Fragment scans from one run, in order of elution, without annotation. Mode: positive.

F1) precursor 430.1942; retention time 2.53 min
84.0432, 30
110.0387, 100
129.0712, 36
136.0466, 43
137.0522, 27
141.0728, 24
182.0587, 24
197.0792, 22
239.0917, 19
249.0772, 19
253.1215, 21
267.0881, 20
321.1600, 18
347.1361, 22

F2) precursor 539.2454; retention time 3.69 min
120.0501, 57
129.0713, 20
166.0623, 30
201.1044, 17
221.0561, 19
231.0937, 22
232.0988, 22
240.1170, 21
249.1053, 29
263.1227, 100
324.1799, 29
437.2646, 21
438.2764, 23
536.3408, 33

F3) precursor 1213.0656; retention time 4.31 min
117.8871, 6
121.9897, 5
158.9508, 8
275.0231, 100
276.0289, 10
276.0784, 5
277.0197, 53
278.0235, 8
279.0201, 8
292.0525, 14
294.0493, 11
366.1271, 5
922.0023, 14
923.0026, 6

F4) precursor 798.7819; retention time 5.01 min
143.0891, 12
159.0662, 13
171.0850, 14
184.0502, 22
365.1168, 14
431.1761, 13
437.1926, 18
490.2845, 100
491.2900, 18
502.8212, 15
516.2848, 15
544.2462, 12
549.2492, 17
796.6312, 13

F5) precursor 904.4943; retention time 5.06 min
86.0582, 12
146.9545, 5
285.1065, 4
311.2383, 4
431.2097, 8
437.1839, 14
438.1941, 4
490.2851, 100
490.3567, 5
490.4620, 3
491.1737, 3
491.2881, 24
492.2934, 8
725.5533, 4

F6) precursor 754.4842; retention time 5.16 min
86.0586, 7
184.0505, 100
185.0534, 12
337.0927, 10
361.2672, 7
437.1841, 41
438.1920, 19
457.2275, 29
458.2322, 11
494.3165, 50
495.3187, 13
516.2996, 63
517.3044, 21
518.3025, 7

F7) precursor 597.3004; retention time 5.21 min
81.0357, 7
104.0700, 9
109.0738, 7
120.0343, 7
184.0512, 17
204.1077, 8
205.1971, 8
245.0718, 7
303.2204, 7
337.2614, 100
338.2651, 24
339.2655, 7
447.1700, 7
594.4892, 15

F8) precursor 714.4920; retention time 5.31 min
129.0714, 9
133.0527, 7
184.0504, 14
194.1181, 9
226.1369, 7
228.1685, 7
282.2632, 100
282.3303, 8
283.2642, 13
284.2702, 8
302.2966, 7
337.2546, 8
483.2432, 9
521.3263, 8

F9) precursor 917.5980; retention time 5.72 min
146.9600, 26
184.0491, 47
438.2843, 100
480.3035, 50
481.3350, 29
482.3501, 28
504.3253, 28
522.3463, 56
544.3356, 49
545.3524, 44
563.3545, 26
611.2606, 26
665.4321, 26
768.5729, 26

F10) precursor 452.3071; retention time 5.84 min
85.0479, 5
98.0669, 5
99.0838, 5
119.0524, 7
154.9835, 9
200.0210, 5
248.1313, 5
280.2851, 100
280.3287, 6
281.2876, 36
298.2950, 33
299.3020, 5
378.2665, 10
379.2756, 7

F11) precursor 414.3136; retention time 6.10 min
85.0615, 15
121.0321, 100
127.0823, 16
133.0601, 18
150.0446, 16
163.0857, 15
165.0677, 34
171.1136, 34
247.1888, 28
270.2610, 36
271.1402, 47
271.2651, 18
272.1453, 16
291.2182, 20

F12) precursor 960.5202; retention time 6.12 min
120.0506, 29
184.0498, 28
237.1072, 83
238.1095, 42
296.1820, 22
490.3190, 43
496.3268, 35
524.3783, 24
546.2632, 45
605.2158, 25
683.3087, 27
725.5552, 100
726.5606, 30
734.3639, 23

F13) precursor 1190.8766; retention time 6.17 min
105.0764, 5
184.0510, 9
359.2479, 5
361.2569, 5
703.5746, 20
704.5682, 7
724.5201, 8
725.5537, 100
726.5571, 46
727.5616, 10
728.5600, 5
730.5653, 5
766.5659, 5
802.5920, 5

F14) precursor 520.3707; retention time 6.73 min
98.9513, 8
141.9947, 7
154.9819, 13
184.0517, 26
270.3016, 7
348.3510, 100
349.3520, 37
366.3628, 26
367.3652, 8
368.3696, 12
446.3221, 7
502.3608, 13
503.3658, 9
520.3658, 11

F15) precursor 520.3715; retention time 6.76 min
104.0732, 14
109.0671, 23
114.9691, 14
184.0496, 41
211.0696, 17
270.3030, 21
282.2629, 15
348.3509, 100
349.3534, 31
349.3918, 14
361.3501, 20
366.3601, 43
446.3322, 17
520.3669, 14

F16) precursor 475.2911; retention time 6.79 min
97.0632, 10
138.8906, 11
147.0927, 10
151.0497, 13
236.1504, 12
251.0312, 60
252.0308, 25
252.0930, 18
307.0977, 62
308.0989, 15
325.1136, 12
363.1603, 100
364.1615, 11
472.5022, 10

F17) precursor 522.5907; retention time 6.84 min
81.0340, 4
95.0547, 4
141.9993, 4
170.0239, 4
184.0510, 8
270.2963, 6
281.2493, 4
348.3511, 5
349.3553, 9
381.3155, 7
502.3630, 5
519.5491, 5
520.2479, 5
522.5904, 100

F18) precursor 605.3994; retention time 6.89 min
165.0658, 14
184.0488, 22
207.0467, 15
225.0565, 53
226.0598, 26
286.2935, 23
347.2285, 14
409.2555, 16
545.3788, 19
546.3732, 21
602.4316, 26
603.3964, 19
603.4443, 42
605.3992, 100

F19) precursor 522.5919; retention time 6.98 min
111.0816, 3
133.0597, 3
144.0939, 2
184.0475, 7
210.0933, 3
228.9533, 3
230.0104, 2
270.3002, 7
283.2455, 4
286.1853, 3
309.3286, 2
436.4774, 2
520.5461, 5
522.5918, 100

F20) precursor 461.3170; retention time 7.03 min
108.0572, 5
121.0560, 6
122.0799, 5
127.0389, 5
149.0976, 6
159.0936, 5
161.0698, 6
219.8226, 6
245.2182, 6
256.1656, 5
336.2334, 5
352.3076, 5
440.4109, 6
461.3184, 100

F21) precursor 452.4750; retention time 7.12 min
85.0644, 7
95.0983, 6
133.0710, 5
167.0759, 6
173.7932, 6
179.1202, 6
200.1849, 12
228.2139, 18
256.2479, 8
268.1131, 6
273.9257, 6
312.3089, 10
408.4383, 6
452.4758, 100

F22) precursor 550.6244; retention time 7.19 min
165.0293, 11
183.0447, 8
185.0528, 8
238.0482, 7
243.0744, 7
244.0766, 8
264.2499, 7
295.1727, 12
298.3324, 7
311.2760, 9
313.1682, 22
329.1440, 13
548.2637, 8
550.6232, 100

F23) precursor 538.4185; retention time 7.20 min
100.0806, 12
104.0723, 19
133.0526, 12
252.9900, 12
270.2994, 11
281.2755, 15
282.2632, 42
282.3034, 16
283.2642, 27
297.2598, 14
397.3625, 12
433.7398, 12
536.5753, 100
538.4188, 24

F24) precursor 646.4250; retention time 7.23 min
161.0682, 27
177.0638, 21
216.1249, 26
223.0772, 32
241.0883, 23
245.1224, 19
264.2562, 37
283.0998, 20
337.2654, 24
474.2677, 21
532.2723, 20
584.3920, 33
644.4088, 59
646.4240, 100

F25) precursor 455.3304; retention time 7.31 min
79.0147, 26
125.0290, 42
135.0142, 33
153.0278, 66
171.0392, 35
188.0120, 23
200.1760, 46
244.2417, 26
246.0846, 88
247.0917, 35
452.4730, 49
452.5139, 100
453.4737, 44
453.5200, 62

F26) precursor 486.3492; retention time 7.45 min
131.8993, 5
150.0178, 5
150.0688, 8
176.0864, 5
209.0598, 7
262.0878, 7
305.1154, 6
361.1806, 8
374.2166, 66
375.2271, 11
376.2240, 9
401.1868, 5
417.2405, 8
486.3494, 100

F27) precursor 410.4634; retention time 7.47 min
89.9022, 3
91.0447, 4
98.0709, 4
154.8438, 4
158.1320, 3
186.2000, 3
187.2003, 3
201.0487, 4
211.1087, 4
242.2637, 4
243.2730, 3
257.9792, 4
406.3519, 3
410.4629, 100

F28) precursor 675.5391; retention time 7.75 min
172.2083, 7
184.0507, 100
184.0809, 14
185.0555, 8
198.9537, 8
250.9028, 9
264.2465, 8
303.1888, 7
337.0957, 13
346.1177, 9
360.2545, 7
440.9902, 9
495.3096, 7
675.5348, 11

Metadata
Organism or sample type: Homo sapiens
Mass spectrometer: maXis
Preparation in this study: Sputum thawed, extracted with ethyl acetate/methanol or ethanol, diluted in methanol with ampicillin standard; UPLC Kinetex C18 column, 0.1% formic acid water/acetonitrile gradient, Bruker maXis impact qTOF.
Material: sputum
Method: C18 reversed-phase, positive ESI, maXis qTOF
Title: Cross Sectional CF Sputum Samples
Accession: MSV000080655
